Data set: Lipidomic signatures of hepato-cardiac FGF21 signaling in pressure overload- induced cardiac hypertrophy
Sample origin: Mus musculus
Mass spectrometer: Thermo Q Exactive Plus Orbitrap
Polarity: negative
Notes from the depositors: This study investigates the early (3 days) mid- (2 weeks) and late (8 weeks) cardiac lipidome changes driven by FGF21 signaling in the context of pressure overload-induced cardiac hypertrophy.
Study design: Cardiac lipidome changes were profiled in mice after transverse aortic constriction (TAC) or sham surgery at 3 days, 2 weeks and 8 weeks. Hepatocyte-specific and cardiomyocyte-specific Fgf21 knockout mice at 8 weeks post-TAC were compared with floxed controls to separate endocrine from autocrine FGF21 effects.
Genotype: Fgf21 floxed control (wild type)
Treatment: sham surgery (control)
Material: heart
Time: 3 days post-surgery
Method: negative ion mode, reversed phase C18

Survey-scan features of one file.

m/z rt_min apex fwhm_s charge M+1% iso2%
583.0399 7.13 7.5e4 4 - - -
154.9912 7.13 6.8e4 9 - - -
234.9996 7.15 9.1e4 5 - - -
555.0289 7.15 8.3e4 6 - - -
241.0101 7.15 7.8e4 5 - - -
573.0372 7.15 7.7e4 5 - - -
643.0408 7.15 7.5e4 5 - - -
226.9942 7.15 6.6e4 9 - - -
936.4553 7.16 1.9e5 12 - - -
289.0118 7.16 1.1e5 6 - - -
569.0450 7.16 7.6e4 5 - - -
411.0104 7.16 6.9e4 4 - - -
202.9387 7.16 6.5e4 6 - - -
938.4554 7.17 2.4e5 7 - - -
351.0089 7.17 1.2e5 11 - - -
789.2502 7.17 7.9e4 8 - - -
595.0222 7.17 7.3e4 6 - - -
529.0309 7.17 6.8e4 4 - - -
886.4554 7.18 2.9e5 6 1 44 -
291.0074 7.18 1.2e5 7 - - -
423.0088 7.18 7.3e4 5 - - -
659.0365 7.18 6.5e4 11 - - -
856.5114 7.19 1.5e5 10 - - -
317.0069 7.19 9.6e4 18 - - -
744.5643 7.19 9.4e4 7 - - -
284.9992 7.19 8.6e4 7 - - -
433.0123 7.19 8.4e4 9 - - -
385.0117 7.19 7.2e4 8 - - -
509.0243 7.19 7.0e4 7 - - -
300.9919 7.19 6.2e4 7 - - -
573.0571 7.21 7.3e4 5 - - -
601.0315 7.21 7.0e4 10 - - -
787.7974 7.21 6.9e4 4 - - -
229.0089 7.21 6.6e4 11 - - -
559.0412 7.22 1.2e5 22 - - -
613.0504 7.22 7.2e4 9 - - -
832.5508 7.23 1.6e5 11 - - -
793.5405 7.23 1.4e5 19 - - -
857.5140 7.23 1.0e5 5 - - -
743.5304 7.23 8.7e4 7 - - -
365.0248 7.23 8.6e4 47 - - -
669.0392 7.23 8.0e4 18 - - -
745.5028 7.23 7.6e4 8 - - -
233.1543 7.24 1.1e5 22 - - -
285.0006 7.24 7.7e4 12 - - -
775.5482 7.25 1.9e5 5 - - -
868.5356 7.25 1.6e5 13 - - -
820.5510 7.25 1.4e5 15 - - -
539.0350 7.25 1.0e5 24 - - -
902.5922 7.25 8.9e4 7 - - -
245.0041 7.25 8.6e4 29 - - -
473.0056 7.25 7.9e4 17 - - -
845.4491 7.26 1.1e5 8 - - -
212.9971 7.26 9.0e4 12 - - -
363.0294 7.27 1.2e5 9 - - -
983.4955 7.27 1.1e5 11 - - -
321.0181 7.27 8.9e4 47 - - -
493.0129 7.27 8.4e4 10 - - -
427.0214 7.27 8.3e4 16 - - -
756.5193 7.27 8.2e4 9 - - -
725.0440 7.27 7.7e4 11 - - -
605.0263 7.27 7.1e4 19 - - -
838.5781 7.28 1.7e5 9 - - -
267.0098 7.28 1.5e5 15 - - -
833.5547 7.28 1.0e5 5 - - -
295.0013 7.28 8.8e4 20 - - -
627.0295 7.28 8.3e4 10 - - -
453.0185 7.28 8.2e4 38 - - -
299.0157 7.28 7.0e4 10 - - -
248.9991 7.28 6.5e4 48 - - -
751.5311 7.30 1.7e5 9 - - -
367.0040 7.30 1.3e5 12 - - -
870.5480 7.30 1.2e5 9 - - -
948.5434 7.30 1.2e5 9 - - -
431.0160 7.30 1.0e5 6 - - -
611.0342 7.30 8.3e4 14 - - -
305.0039 7.30 7.1e4 3 - - -
190.8874 7.30 6.4e4 9 - - -
240.9904 7.30 6.4e4 37 - - -
869.5377 7.31 1.2e5 8 - - -
744.5304 7.31 1.1e5 7 - - -
152.9955 7.31 1.0e5 8 - - -
445.0322 7.31 9.9e4 21 - - -
501.0364 7.31 9.7e4 51 - - -
591.0476 7.31 9.1e4 8 - - -
507.0284 7.31 8.7e4 11 - - -
527.0152 7.31 6.8e4 37 - - -
615.0465 7.31 6.8e4 35 - - -
587.0155 7.31 6.7e4 23 - - -
385.0115 7.31 6.6e4 33 - - -
491.0165 7.31 6.5e4 14 - - -
916.5389 7.32 2.3e5 9 - - -
593.0436 7.32 9.5e4 32 - - -
160.8914 7.32 9.4e4 16 - - -
204.9396 7.32 9.2e4 33 - - -
950.4919 7.33 1.5e5 9 - - -
319.0025 7.33 1.1e5 18 - - -
180.9907 7.33 1.1e5 10 - - -
451.0394 7.33 1.1e5 16 - - -
547.0217 7.33 1.1e5 39 - - -
561.0374 7.33 9.9e4 38 - - -
543.0284 7.33 8.4e4 8 - - -
565.0491 7.33 7.6e4 40 - - -
243.0083 7.33 7.6e4 14 - - -
535.0220 7.33 7.0e4 21 - - -
747.0485 7.33 6.8e4 6 - - -
194.9234 7.33 6.8e4 35 - - -
156.8936 7.33 6.7e4 38 - - -
313.0123 7.33 6.4e4 7 - - -
495.0288 7.34 1.0e5 12 - - -
517.0314 7.34 8.6e4 48 - - -
493.0497 7.34 8.1e4 13 - - -
255.0061 7.34 7.9e4 10 - - -
557.0254 7.34 7.9e4 35 - - -
443.0161 7.34 7.6e4 10 - - -
653.0447 7.34 7.0e4 9 - - -
805.5241 7.34 6.6e4 8 - - -
603.0479 7.34 6.4e4 4 - - -
174.9979 7.34 6.2e4 10 - - -
688.4928 7.35 2.1e5 8 1 53 -
917.5420 7.35 1.3e5 10 - - -
766.5397 7.35 1.3e5 7 - - -
234.9996 7.35 9.5e4 32 - - -
479.0341 7.35 8.9e4 47 - - -
164.9957 7.35 8.3e4 37 - - -
198.9409 7.35 7.4e4 15 - - -
204.9886 7.35 7.3e4 35 - - -
597.0188 7.35 7.2e4 20 - - -
523.0403 7.35 6.5e4 36 - - -
549.0377 7.35 6.4e4 11 - - -
951.4906 7.37 2.7e5 13 1 62 20
447.0278 7.37 1.1e5 7 - - -
273.0169 7.37 1.1e5 42 - - -
268.9857 7.37 8.8e4 40 - - -
984.4961 7.37 8.2e4 6 - - -
289.0116 7.37 8.0e4 23 - - -
838.5522 7.38 1.6e5 15 - - -
162.8922 7.38 1.5e5 33 - - -
419.0330 7.38 1.2e5 29 - - -
300.9919 7.38 1.0e5 37 - - -
483.0090 7.38 9.7e4 30 - - -
319.0390 7.38 8.7e4 7 - - -
353.0048 7.38 8.2e4 32 - - -
601.0308 7.38 7.6e4 37 - - -
675.0474 7.38 7.4e4 37 - - -
219.0044 7.38 7.2e4 10 - - -
537.0181 7.38 6.9e4 35 - - -
571.0414 7.38 6.8e4 21 - - -
277.0108 7.38 6.6e4 11 - - -
911.4387 7.38 6.2e4 7 - - -
353.0247 7.40 1.1e5 33 - - -
230.9882 7.40 9.0e4 13 - - -
377.0251 7.40 8.2e4 10 - - -
423.0084 7.40 7.8e4 32 - - -
183.0064 7.40 7.3e4 14 - - -
215.0130 7.40 7.3e4 44 - - -
373.0113 7.41 1.3e5 43 - - -
291.0075 7.41 1.3e5 35 - - -
212.9972 7.41 1.2e5 6 - - -
696.4983 7.41 1.2e5 9 1 66 -
152.9956 7.41 1.0e5 6 - - -
387.0269 7.41 1.0e5 33 - - -
579.0280 7.41 9.7e4 38 - - -
369.0362 7.41 9.7e4 32 - - -
583.0401 7.41 8.1e4 38 - - -
356.9997 7.41 7.3e4 38 - - -
276.9918 7.41 7.2e4 31 - - -
187.0966 7.41 7.1e4 78 - - -
475.0220 7.41 6.7e4 8 - - -
187.9772 7.42 9.9e4 5 - - -
255.0262 7.42 7.5e4 27 - - -
401.0427 7.42 7.0e4 32 - - -
399.0273 7.42 6.3e4 7 - - -
340.8601 7.43 7.8e4 6 - - -
358.9958 7.43 6.3e4 36 - - -
708.4984 7.44 1.2e5 7 1 57 -
301.0119 7.44 7.4e4 34 - - -
186.9978 7.46 9.5e4 47 - - -
363.0095 7.46 7.5e4 14 - - -
477.0185 7.46 7.4e4 28 - - -
449.0238 7.46 6.8e4 5 - - -
541.0312 7.46 6.8e4 28 - - -
573.0568 7.46 6.3e4 8 - - -
395.0154 7.46 6.2e4 9 - - -
259.0010 7.47 1.4e5 32 - - -
976.5078 7.47 1.1e5 14 - - -
197.0022 7.47 9.6e4 35 - - -
389.0063 7.47 8.2e4 34 - - -
262.9949 7.47 8.0e4 17 - - -
385.0313 7.47 7.2e4 19 - - -
391.0028 7.47 7.2e4 35 - - -
201.9400 7.47 6.7e4 38 - - -
339.0087 7.48 1.2e5 23 - - -
763.5886 7.48 1.1e5 9 - - -
371.0153 7.48 1.0e5 30 - - -
435.0277 7.48 7.9e4 30 - - -
320.9983 7.48 7.9e4 27 - - -
547.0583 7.48 7.6e4 33 - - -
212.9970 7.48 7.5e4 6 - - -
515.0518 7.48 6.8e4 29 - - -
631.0414 7.48 6.2e4 27 - - -
331.0030 7.48 6.2e4 12 - - -
575.0530 7.48 6.2e4 35 - - -
977.5069 7.49 1.7e5 13 - - -
863.5913 7.49 1.7e5 9 - - -
351.0091 7.49 1.3e5 31 - - -
483.0456 7.49 9.7e4 31 - - -
633.0374 7.49 8.3e4 29 - - -
335.0142 7.49 7.6e4 34 - - -
171.0189 7.49 6.5e4 19 - - -
768.5563 7.50 1.6e5 12 1 49 -
923.5671 7.50 1.2e5 8 1 47 -
209.0036 7.50 1.1e5 38 - - -
768.5393 7.50 9.6e4 7 - - -
1013.5069 7.50 8.5e4 10 1 64 -
224.9952 7.50 6.8e4 35 - - -
274.9960 7.50 6.4e4 34 - - -
948.4714 7.51 2.0e5 8 1 65 26
822.5673 7.51 1.8e5 8 - - -
942.5543 7.51 1.3e5 9 - - -
305.0232 7.51 9.2e4 37 - - -
734.5141 7.51 9.2e4 14 - - -
397.0312 7.51 7.8e4 31 - - -
429.0371 7.51 7.6e4 37 - - -
433.0486 7.51 6.4e4 34 - - -
409.0116 7.51 6.3e4 8 - - -
281.0057 7.51 6.3e4 34 - - -
233.0039 7.53 1.6e5 31 - - -
200.9972 7.53 1.4e5 37 - - -
886.4398 7.53 1.0e5 9 - - -
214.9931 7.53 9.3e4 33 - - -
543.0466 7.53 8.6e4 32 - - -
195.0065 7.53 7.2e4 46 - - -
645.0371 7.53 7.2e4 25 - - -
894.5506 7.53 7.2e4 5 - - -
445.0121 7.53 7.0e4 18 - - -
415.0217 7.54 9.6e4 19 - - -
229.0089 7.54 9.3e4 35 - - -
293.1763 7.54 8.9e4 37 - - -
257.0052 7.54 8.4e4 28 - - -
313.0123 7.54 6.6e4 14 - - -
627.0291 7.54 6.6e4 15 - - -
160.9726 7.55 1.6e5 77 - - -
194.9877 7.55 9.5e4 36 - - -
471.0091 7.55 7.0e4 5 - - -
943.5572 7.55 6.9e4 10 - - -
467.0144 7.55 6.6e4 27 - - -
269.0056 7.55 6.5e4 28 - - -
152.9957 7.56 1.1e5 24 - - -
978.5077 7.56 1.0e5 12 - - -
401.0059 7.56 8.6e4 20 - - -
223.0194 7.56 7.5e4 26 - - -
205.0086 7.57 9.3e4 33 - - -
176.9970 7.57 8.5e4 16 - - -
896.5640 7.57 7.6e4 11 - - -
230.9879 7.57 7.3e4 3 - - -
673.0514 7.57 6.2e4 16 - - -
874.5616 7.58 1.1e5 19 - - -
487.0210 7.58 8.7e4 45 - - -
238.9946 7.58 7.7e4 18 - - -
207.0043 7.58 7.2e4 33 - - -
449.0239 7.58 7.2e4 14 - - -
277.0108 7.58 6.4e4 20 - - -
825.5501 7.60 8.2e4 17 - - -
485.0250 7.60 7.5e4 25 - - -
230.9881 7.61 9.0e4 9 - - -
212.9972 7.61 8.3e4 7 - - -
190.9927 7.61 6.3e4 35 - - -
890.5929 7.62 2.6e5 12 1 56 22
241.0102 7.62 1.4e5 37 - - -
267.0064 7.64 8.4e4 38 - - -
875.5644 7.64 7.6e4 16 - - -
340.8601 7.64 7.4e4 14 - - -
187.9772 7.64 7.1e4 15 - - -
342.8558 7.65 1.1e5 18 - - -
212.9972 7.65 1.0e5 5 - - -
403.0218 7.65 9.7e4 35 - - -
904.6082 7.65 9.5e4 12 - - -
348.9935 7.65 8.4e4 25 - - -
776.5616 7.65 8.0e4 15 - - -
280.9858 7.65 6.3e4 5 - - -
231.0083 7.65 6.2e4 14 - - -
341.8580 7.66 1.1e5 17 - - -
383.0156 7.66 1.1e5 25 - - -
262.9952 7.66 8.2e4 22 - - -
758.5145 7.66 7.1e4 17 - - -
607.0595 7.66 6.9e4 19 - - -
985.5123 7.67 1.7e5 11 1 67 -
188.9971 7.67 1.2e5 43 - - -
984.5134 7.67 1.0e5 12 - - -
222.9994 7.67 1.0e5 49 - - -
308.9982 7.67 9.2e4 37 - - -
217.0087 7.67 6.3e4 10 - - -
742.5406 7.68 1.2e5 10 1 60 -
437.0235 7.68 1.1e5 28 - - -
950.5599 7.68 1.1e5 10 1 61 -
529.0309 7.68 9.8e4 83 - - -
297.1629 7.68 9.0e4 28 - - -
823.5516 7.68 8.2e4 7 - - -
296.9974 7.68 6.7e4 7 - - -
599.0352 7.68 6.7e4 24 - - -
193.0861 7.68 6.5e4 17 - - -
173.0020 7.68 6.3e4 35 - - -
192.9885 7.69 9.7e4 15 - - -
465.0182 7.69 9.6e4 51 - - -
333.0186 7.69 9.3e4 26 - - -
519.0272 7.69 9.1e4 9 - - -
551.0335 7.69 8.1e4 33 - - -
515.0152 7.69 8.1e4 36 - - -
220.9837 7.69 7.6e4 32 - - -
409.0312 7.69 7.2e4 19 - - -
513.0363 7.69 6.7e4 35 - - -
226.9943 7.70 1.3e5 33 - - -
832.5133 7.70 9.2e4 8 1 59 -
265.0107 7.70 8.9e4 40 - - -
413.0059 7.70 6.8e4 33 - - -
563.0337 7.70 6.6e4 15 - - -
315.0079 7.70 6.4e4 38 - - -
793.5597 7.72 1.1e5 7 - - -
405.0174 7.72 1.1e5 33 - - -
855.5915 7.72 8.9e4 3 - - -
289.0119 7.72 6.9e4 12 - - -
253.0104 7.72 6.3e4 8 - - -
212.9102 7.73 1.6e5 12 - - -
202.9929 7.73 1.1e5 28 - - -
698.5143 7.73 8.7e4 8 - - -
154.9913 7.73 7.7e4 37 - - -
271.0013 7.73 7.3e4 35 - - -
236.9954 7.73 7.0e4 14 - - -
284.9970 7.73 6.9e4 29 - - -
597.0191 7.73 6.6e4 6 - - -
841.5796 7.74 1.3e5 11 - - -
643.0410 7.74 8.0e4 35 - - -
451.0028 7.74 7.3e4 32 - - -
473.2831 7.75 1.1e5 35 - - -
433.0120 7.75 9.5e4 39 - - -
180.9884 7.75 8.7e4 50 - - -
331.0028 7.75 7.1e4 15 - - -
216.9923 7.75 7.1e4 32 - - -
697.0502 7.75 6.7e4 18 - - -
247.0198 7.75 6.6e4 20 - - -
912.4566 7.77 1.5e5 10 - - -
206.9878 7.77 8.8e4 52 - - -
481.0130 7.77 8.0e4 15 - - -
212.9974 7.77 7.4e4 13 - - -
399.0269 7.77 7.1e4 17 - - -
449.0069 7.77 6.6e4 22 - - -
385.0312 7.77 6.5e4 12 - - -
587.0362 7.77 6.4e4 13 - - -
567.0287 7.77 6.3e4 25 - - -
363.0096 7.77 6.2e4 16 - - -
840.5769 7.78 2.5e5 9 - - -
200.1185 7.78 1.0e5 34 - - -
455.0145 7.78 9.5e4 33 - - -
162.9976 7.78 7.9e4 43 - - -
313.0122 7.78 6.6e4 10 - - -
863.4377 7.79 1.0e5 10 - - -
337.0299 7.79 9.6e4 37 - - -
368.9998 7.79 9.1e4 32 - - -
421.0123 7.79 8.4e4 37 - - -
876.4503 7.79 6.3e4 8 - - -
787.5982 7.80 2.7e5 11 1 51 -
230.9881 7.80 8.0e4 9 - - -
336.9935 7.80 7.1e4 24 - - -
185.0021 7.80 6.9e4 37 - - -
731.4888 7.82 1.3e5 10 1 47 -
649.0330 7.82 8.9e4 6 - - -
661.0318 7.82 7.4e4 36 - - -
245.0042 7.83 9.5e4 24 - - -
545.0260 7.83 7.7e4 40 - - -
417.0176 7.83 6.7e4 38 - - -
379.0208 7.83 6.5e4 14 - - -
475.0225 7.83 6.3e4 18 - - -
331.0230 7.83 6.2e4 14 - - -
409.0148 7.84 6.6e4 4 - - -
659.0360 7.84 6.5e4 35 - - -
736.5521 7.85 1.2e5 10 1 46 -
220.8868 7.85 1.1e5 24 - - -
856.5994 7.86 9.6e4 9 - - -
815.5049 7.86 9.6e4 14 - - -
222.8839 7.86 6.6e4 11 - - -
507.0285 7.86 6.4e4 13 - - -
187.9408 7.88 9.1e4 17 - - -
888.4505 7.88 7.4e4 9 - - -
890.4656 7.89 2.1e5 7 1 63 -
657.0379 7.89 9.1e4 4 - - -
595.0228 7.89 8.7e4 14 - - -
317.0069 7.89 8.0e4 11 - - -
987.4918 7.89 7.2e4 7 - - -
745.8515 7.89 6.8e4 3 - - -
609.0385 7.89 6.3e4 40 - - -
760.5296 7.90 1.1e5 13 - - -
799.5495 7.90 1.1e5 11 - - -
814.5014 7.91 2.1e5 12 - - -
568.4952 7.91 1.1e5 7 - - -
906.5514 7.91 1.0e5 7 - - -
339.2004 7.91 1.0e5 17 - - -
776.5440 7.92 2.1e5 8 - - -
745.8396 7.92 1.1e5 6 1 64 -
367.0042 7.92 9.8e4 22 - - -
